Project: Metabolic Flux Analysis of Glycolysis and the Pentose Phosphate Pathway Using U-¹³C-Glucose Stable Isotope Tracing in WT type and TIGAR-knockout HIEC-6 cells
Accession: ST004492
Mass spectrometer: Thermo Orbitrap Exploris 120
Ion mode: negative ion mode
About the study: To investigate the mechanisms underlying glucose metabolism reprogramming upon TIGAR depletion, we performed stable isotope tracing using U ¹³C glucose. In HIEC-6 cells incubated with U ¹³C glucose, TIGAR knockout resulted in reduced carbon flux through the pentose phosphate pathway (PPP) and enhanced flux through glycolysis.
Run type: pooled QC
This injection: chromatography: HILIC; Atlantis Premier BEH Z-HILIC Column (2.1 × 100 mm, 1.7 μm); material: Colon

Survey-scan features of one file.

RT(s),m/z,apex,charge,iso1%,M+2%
368,666.983,4.8e4,-,-,-
368,668.981,4.4e4,1,34,-
368,737.840,3.7e4,-,-,-
368,426.884,3.4e4,-,-,-
368,752.995,2.9e4,-,-,-
368,850.962,2.8e4,-,-,-
368,764.950,2.7e4,1,69,62
368,786.934,2.7e4,-,-,-
368,425.886,2.6e4,-,-,-
368,458.938,2.4e4,-,-,-
368,794.130,2.1e4,-,-,-
368,948.927,2.1e4,-,-,-
368,689.967,2.1e4,1,52,-
369,456.807,9.2e4,-,-,-
369,404.904,9.2e4,1,31,14
369,491.743,7.4e4,-,-,-
369,578.968,6.5e4,-,-,-
369,579.967,6.4e4,-,-,-
369,523.048,5.7e4,1,16,16
369,580.965,4.3e4,1,31,-
369,787.933,3.4e4,1,60,-
369,392.777,2.8e4,-,-,-
369,393.775,2.8e4,-,-,-
369,497.942,2.6e4,-,-,-
369,434.764,2.4e4,1,37,-
369,699.917,2.3e4,1,69,-
369,698.918,2.3e4,-,-,-
369,708.027,7.3e4,1,18,-
369,413.935,3.3e4,-,-,-
370,730.012,2.4e4,-,-,-
370,644.993,2.1e4,1,44,-
370,610.057,6.2e4,-,-,-
373,601.957,3.3e4,-,-,-
373,567.202,3.3e4,-,-,-
373,583.176,2.4e4,-,-,-
373,600.958,2.3e4,-,-,-
374,502.982,4.6e4,-,-,-
374,504.978,2.8e4,-,-,-
374,605.158,2.8e4,-,-,-
374,761.846,5.7e4,1,49,-
374,720.820,3.5e4,-,-,-
374,824.805,2.9e4,-,-,-
374,522.951,2.4e4,-,-,-
375,704.846,1.4e5,-,-,-
375,780.839,6.0e4,-,-,-
375,758.858,5.4e4,-,-,-
375,679.844,4.4e4,-,-,-
375,612.395,4.3e4,-,-,-
375,843.860,4.0e4,-,-,-
375,688.872,3.7e4,-,-,-
375,760.807,3.0e4,-,-,-
375,681.866,1.7e5,-,-,-
375,622.385,9.3e4,2,121,-
375,855.353,7.6e4,2,110,-
375,745.972,7.3e4,1,54,-
375,689.054,5.4e4,-,-,-
375,667.891,5.1e4,-,-,-
375,585.385,5.0e4,-,-,-
375,597.885,4.2e4,-,-,-
375,698.838,4.1e4,1,65,46
375,904.341,3.6e4,2,154,-
375,664.891,2.7e4,-,-,-
375,767.953,2.5e4,-,-,-
376,580.916,1.4e5,1,31,-
376,644.909,1.3e5,1,66,-
376,809.421,1.3e5,-,-,-
376,844.362,1.2e5,2,78,-
376,426.853,9.4e4,-,-,-
376,550.939,9.0e4,-,-,-
376,535.950,8.4e4,-,-,-
376,662.831,8.3e4,-,-,-
376,848.871,8.0e4,2,135,-
376,831.901,7.3e4,1,53,-
376,627.933,7.3e4,-,-,-
376,447.991,6.8e4,-,-,-
376,664.854,6.7e4,-,-,-
376,711.031,6.3e4,-,-,-
376,887.868,6.0e4,1,52,-
376,886.869,5.8e4,-,-,-
376,893.850,5.4e4,-,-,-
376,633.375,5.0e4,2,121,-
376,508.012,4.8e4,-,-,-
376,552.923,4.4e4,-,-,-
376,744.973,4.2e4,-,-,-
376,572.898,4.1e4,-,-,-
376,521.982,4.0e4,-,-,-
376,524.964,4.0e4,-,-,-
376,908.851,3.8e4,1,88,-
376,684.812,3.7e4,-,-,-
376,593.922,3.6e4,-,-,-
376,649.914,3.4e4,-,-,-
376,881.389,3.4e4,-,-,-
376,612.869,3.1e4,-,-,-
376,419.987,3.0e4,-,-,-
376,485.935,2.9e4,-,-,-
376,654.403,2.2e4,-,-,-
376,410.914,1.7e5,-,-,-
376,820.911,1.7e5,2,75,-
376,408.011,1.7e5,-,-,-
376,543.944,1.7e5,-,-,-
376,573.396,1.5e5,-,-,-
376,837.882,1.4e5,-,-,-
376,555.927,1.4e5,-,-,-
376,569.892,1.4e5,1,29,-
376,500.950,1.1e5,1,52,-
376,466.002,1.1e5,-,-,-
376,499.951,9.3e4,-,-,-
376,607.924,8.2e4,-,-,-
376,545.967,8.1e4,-,-,-
376,858.905,7.8e4,2,66,-
376,815.402,7.1e4,-,-,-
376,594.421,6.8e4,2,64,-
376,775.450,6.8e4,2,102,-
376,725.912,6.6e4,-,-,-
376,584.387,5.5e4,-,-,-
376,579.918,5.4e4,-,-,-
376,704.917,5.4e4,1,54,-
376,661.834,4.6e4,-,-,-
376,837.383,4.6e4,-,-,-
376,854.853,4.5e4,-,-,-
376,616.901,4.4e4,-,-,-
376,915.330,4.4e4,2,104,-
376,595.399,4.3e4,-,-,-
376,1046.443,4.3e4,-,-,-
376,897.860,4.3e4,2,162,-
376,576.947,3.9e4,-,-,-
376,926.820,3.7e4,-,-,-
376,590.864,3.4e4,-,-,-
376,858.407,3.3e4,-,-,-
376,613.399,3.3e4,-,-,-
376,835.879,3.2e4,-,-,-
376,806.917,3.0e4,-,-,-
376,468.925,3.0e4,-,-,-
376,513.974,2.7e4,-,-,-
376,644.867,2.6e4,-,-,-
376,632.947,2.2e4,-,-,-
376,683.100,2.2e4,-,-,-
377,529.954,1.7e5,-,-,-
377,798.430,1.5e5,-,-,-
377,792.448,1.3e5,1,55,-
377,547.944,1.1e5,-,-,-
377,820.412,1.0e5,-,-,-
377,528.461,9.3e4,-,-,-
377,781.458,9.0e4,2,81,-
377,641.915,6.7e4,-,-,-
377,880.888,6.6e4,-,-,-
377,611.894,6.3e4,-,-,-
377,438.913,6.2e4,-,-,-
377,768.968,5.5e4,-,-,-
377,611.960,5.4e4,-,-,-
377,867.346,5.2e4,2,73,-
377,905.341,4.9e4,1,77,-
377,578.405,4.5e4,-,-,-
377,916.329,4.4e4,-,-,-
377,1023.463,4.3e4,-,-,-
377,402.994,4.1e4,-,-,-
377,420.903,3.9e4,-,-,-
377,525.946,3.5e4,-,-,-
377,577.903,3.2e4,-,-,-
377,877.344,3.0e4,-,-,-
377,478.974,2.9e4,-,-,-
377,860.362,2.6e4,-,-,-
377,538.953,1.0e5,2,55,-
377,758.478,8.8e4,2,67,-
377,887.369,8.8e4,-,-,-
377,821.909,8.1e4,2,69,-
377,869.898,7.1e4,2,60,-
377,648.920,5.5e4,-,-,-
377,745.897,5.1e4,-,-,-
377,792.948,5.1e4,2,136,-
377,611.395,4.8e4,-,-,-
377,832.401,4.8e4,2,81,-
377,401.935,4.6e4,-,-,-
377,875.880,4.5e4,2,154,-
377,551.938,4.1e4,-,-,-
377,899.358,4.0e4,-,-,-
377,741.007,4.0e4,-,-,-
377,1028.947,4.0e4,2,69,-
377,595.926,3.4e4,-,-,-
377,834.878,3.3e4,-,-,-
377,623.889,3.1e4,-,-,-
377,643.871,2.3e4,-,-,-
377,954.053,1.4e5,1,39,-
377,525.005,1.4e5,1,28,-
377,643.911,1.3e5,-,-,-
377,598.882,1.1e5,1,24,-
377,567.414,8.5e4,1,33,-
377,1033.954,7.0e4,-,-,-
377,1009.975,6.9e4,-,-,-
377,786.440,6.6e4,2,111,-
377,600.859,6.3e4,1,47,-
377,876.877,5.9e4,-,-,-
377,691.962,5.6e4,-,-,-
377,976.033,5.4e4,-,-,-
377,909.353,5.3e4,-,-,-
377,604.913,5.3e4,-,-,-
377,553.422,5.0e4,-,-,-
377,723.910,4.9e4,-,-,-
377,1039.935,4.8e4,2,130,-
377,1012.473,4.7e4,-,-,-
377,663.896,4.4e4,-,-,-
377,595.878,4.3e4,-,-,-
377,780.460,4.3e4,2,83,-
377,994.501,3.3e4,-,-,-
377,926.323,3.3e4,1,82,-
377,703.918,3.0e4,-,-,-
377,615.905,2.4e4,-,-,-
377,804.911,2.2e4,-,-,-
378,1010.974,1.3e5,1,79,-
378,932.075,1.2e5,1,31,-
378,605.413,1.1e5,1,30,-
378,987.995,1.1e5,-,-,-
378,866.350,9.0e4,2,74,-
378,631.943,8.6e4,-,-,-
378,769.468,7.8e4,2,70,-
378,504.978,7.2e4,-,-,-
378,610.962,6.6e4,-,-,-
378,616.403,4.5e4,-,-,-
378,727.909,4.3e4,-,-,-
378,757.977,4.1e4,-,-,-
378,1031.957,4.0e4,-,-,-
378,776.950,4.0e4,-,-,-
378,476.518,3.7e4,-,-,-
378,504.482,3.4e4,-,-,-
378,407.070,3.1e4,-,-,-
378,808.421,2.9e4,-,-,-
378,737.869,2.9e4,-,-,-
378,742.876,2.4e4,-,-,-
378,669.907,7.2e4,-,-,-
378,627.892,6.7e4,-,-,-
378,867.037,5.0e4,-,-,-
378,579.975,4.8e4,-,-,-
378,1045.910,4.6e4,-,-,-
378,797.432,4.2e4,2,135,-
378,484.993,4.2e4,-,-,-
378,578.976,4.0e4,-,-,-
378,713.947,3.3e4,-,-,-
378,532.943,2.9e4,-,-,-
378,759.854,2.8e4,-,-,-
378,740.863,2.8e4,-,-,-
378,529.978,2.7e4,-,-,-
378,565.927,2.7e4,-,-,-
378,707.938,2.4e4,-,-,-
379,665.892,7.2e4,-,-,-
379,901.978,4.4e4,-,-,-
379,678.846,4.0e4,-,-,-
379,776.031,3.9e4,-,-,-
379,535.084,3.6e4,-,-,-
379,923.960,3.4e4,-,-,-
379,463.035,3.0e4,-,-,-
379,810.970,2.9e4,-,-,-
379,886.369,2.9e4,-,-,-
379,645.364,2.7e4,-,-,-
379,889.020,2.5e4,-,-,-
379,435.997,2.1e4,-,-,-
379,403.008,7.8e4,-,-,-
379,469.044,7.4e4,-,-,-
379,726.910,6.1e4,-,-,-
379,1032.955,5.2e4,-,-,-
379,521.952,5.1e4,2,101,-
379,503.981,4.1e4,-,-,-
379,684.867,3.9e4,1,55,-
379,720.820,3.3e4,-,-,-
379,601.957,3.1e4,1,48,-
379,621.037,2.8e4,-,-,-
379,394.984,2.5e4,-,-,-
379,567.020,2.4e4,-,-,-
380,417.024,9.9e4,1,21,-
380,587.133,6.1e4,-,-,-
380,738.867,5.5e4,-,-,-
380,404.904,4.1e4,-,-,-
380,767.878,3.6e4,-,-,-
380,729.919,3.1e4,-,-,-
380,747.895,2.6e4,-,-,-
380,762.846,2.4e4,-,-,-
380,782.787,2.2e4,-,-,-
380,770.875,2.2e4,-,-,-
380,632.946,2.2e4,-,-,-
380,705.844,6.1e4,-,-,-
380,703.848,5.7e4,-,-,-
380,620.864,5.3e4,1,24,-
380,688.873,3.8e4,-,-,-
380,663.829,3.0e4,-,-,-
380,726.827,2.9e4,-,-,-
380,687.873,2.2e4,-,-,-
380,767.954,2.2e4,-,-,-
381,802.822,5.8e4,-,-,-
381,739.866,4.6e4,-,-,-
381,748.894,4.6e4,-,-,-
381,786.848,3.0e4,-,-,-
381,606.869,2.8e4,-,-,-
381,801.823,2.6e4,-,-,-
381,761.848,5.0e4,-,-,-
381,842.853,2.3e4,-,-,-
382,760.849,4.8e4,-,-,-
383,402.011,8.5e4,-,-,-
383,431.963,4.1e4,-,-,-
383,939.957,3.3e4,1,33,-
383,496.004,2.9e4,-,-,-
383,917.975,2.6e4,-,-,-
383,961.938,2.4e4,-,-,-
384,398.025,9.3e4,1,13,-
384,409.981,8.6e4,-,-,-
384,410.978,6.9e4,-,-,-
384,411.976,4.1e4,1,24,-
384,432.961,3.0e4,-,-,-
384,530.938,2.9e4,1,26,-
384,517.985,2.4e4,-,-,-
385,626.052,6.0e4,1,22,-
385,929.298,2.9e4,-,-,-
385,648.034,2.4e4,-,-,-
386,764.050,1.1e5,1,24,8
386,862.027,4.2e4,1,26,-
386,884.009,2.4e4,1,33,-
387,625.161,2.6e4,1,28,-
387,663.983,2.6e4,-,-,-
387,859.007,2.5e4,1,54,-
391,399.979,2.8e4,-,-,-
391,480.984,2.8e4,-,-,-
394,809.006,5.7e4,-,-,-
394,822.957,3.8e4,-,-,-
394,866.006,3.6e4,-,-,-
394,723.982,3.5e4,-,-,-
394,844.938,3.5e4,1,75,-
394,745.964,3.2e4,-,-,-
394,828.964,2.8e4,1,83,-
394,853.052,2.7e4,-,-,-
394,722.983,2.2e4,-,-,-
394,712.028,1.2e5,-,-,-
394,784.003,8.6e4,-,-,-
394,772.047,6.4e4,-,-,-
394,696.522,5.8e4,2,80,-
394,811.001,5.5e4,-,-,-
394,733.010,5.0e4,1,35,37
394,806.983,4.5e4,-,-,-
394,867.004,4.5e4,-,-,-
394,821.959,4.1e4,-,-,-
394,656.817,3.4e4,-,-,-
394,714.026,3.3e4,1,46,-
394,750.522,3.2e4,-,-,-
394,426.962,3.2e4,-,-,-
394,832.983,3.1e4,-,-,-
394,759.092,3.1e4,-,-,-
394,597.837,2.8e4,-,-,-
394,655.819,2.5e4,-,-,-
394,725.979,2.2e4,-,-,-
395,711.028,1.6e5,-,-,-
395,788.021,1.6e5,1,60,28
395,787.024,1.2e5,-,-,-
395,767.989,1.2e5,-,-,-
395,753.084,1.2e5,1,27,-
395,560.862,1.1e5,-,-,-
395,785.001,1.0e5,1,52,-
395,689.544,9.3e4,-,-,-
395,707.015,8.1e4,1,53,-
395,610.043,8.0e4,-,-,-
395,690.543,7.4e4,-,-,-
395,775.067,6.6e4,-,-,-
395,771.049,4.9e4,-,-,-
395,755.033,4.7e4,-,-,-
395,727.541,4.6e4,-,-,-
395,788.971,4.6e4,1,80,89
395,959.988,4.5e4,2,128,-
395,739.031,4.4e4,2,51,-
395,625.452,4.4e4,2,106,-
395,608.484,4.0e4,-,-,-
395,695.522,2.8e4,-,-,-
395,854.052,2.7e4,1,76,-
395,516.113,2.5e4,-,-,-
395,729.001,2.4e4,-,-,-
395,698.527,2.4e4,-,-,-
395,636.857,2.4e4,-,-,-
395,678.554,1.7e5,2,114,-
395,614.960,1.3e5,2,52,-
395,766.038,1.2e5,1,62,23
395,669.564,1.1e5,-,-,-
395,614.461,9.7e4,-,-,-
395,706.018,8.6e4,-,-,-
395,949.995,8.1e4,2,81,-
395,678.054,6.9e4,-,-,-
395,672.576,6.6e4,-,-,-
395,612.041,6.5e4,-,-,-
395,943.524,4.1e4,-,-,-
395,539.380,2.9e4,-,-,-
395,738.533,2.8e4,-,-,-
395,426.854,2.6e4,-,-,-
396,920.537,1.2e5,2,155,-
396,597.492,1.2e5,2,61,-
396,766.988,1.0e5,-,-,-
396,922.537,9.6e4,-,-,-
396,425.080,9.0e4,-,-,-
396,734.053,9.0e4,1,60,-
396,938.505,8.2e4,2,71,-
396,458.914,7.0e4,-,-,-
396,520.917,5.0e4,-,-,-
396,1015.090,4.5e4,-,-,-
396,681.054,4.2e4,-,-,-
396,654.049,4.1e4,-,-,-
396,661.085,1.3e5,2,96,-
396,904.066,1.2e5,2,66,-
